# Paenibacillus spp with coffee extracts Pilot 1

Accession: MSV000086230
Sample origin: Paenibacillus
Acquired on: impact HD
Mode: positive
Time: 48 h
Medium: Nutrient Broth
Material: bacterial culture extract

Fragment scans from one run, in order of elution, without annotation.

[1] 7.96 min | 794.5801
794.580 100
793.049 14
783.042 5
782.792 10
782.543 21
782.291 27
782.038 15
552.351 10
525.323 5
524.318 16

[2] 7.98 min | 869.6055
869.603 100
866.847 27
866.596 29
866.349 27
866.103 21
855.595 25
855.340 28
855.093 31
854.842 36
782.544 29

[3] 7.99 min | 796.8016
796.801 38
794.580 100
793.800 20
793.549 23
793.296 19
783.042 11
782.792 23
782.540 34
782.291 33
782.040 17

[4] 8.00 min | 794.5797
794.579 100
793.044 20
783.044 6
782.794 15
782.539 26
782.290 35
782.040 25
552.350 6
525.319 4
524.317 13

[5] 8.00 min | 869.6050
869.603 100
866.841 23
866.596 26
866.342 27
866.103 22
855.342 28
855.095 38
854.842 38
854.593 25
782.537 22

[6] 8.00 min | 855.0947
855.099 100
852.580 36
852.332 30
852.080 32
851.839 26
819.060 22
797.053 25
796.801 23
782.543 27
782.291 21

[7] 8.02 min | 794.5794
794.580 100
793.046 17
783.045 5
782.794 15
782.542 20
782.290 28
782.042 18
552.348 9
524.319 16
138.031 6

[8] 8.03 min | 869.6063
869.608 100
866.843 24
866.601 34
866.350 22
855.598 21
855.349 25
855.093 20
854.850 23
854.593 19
782.288 19

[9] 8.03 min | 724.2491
724.249 11
687.445 7
686.442 41
685.438 100

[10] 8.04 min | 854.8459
854.846 100
852.585 17
852.338 22
852.083 22
851.833 18
851.578 22
808.320 17
794.574 17
782.544 18
782.292 30

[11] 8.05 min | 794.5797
794.580 100
793.048 15
783.041 9
782.794 13
782.542 25
782.292 28
782.039 18
552.351 8
524.318 15
138.031 7

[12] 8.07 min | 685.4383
685.438 100
683.432 1
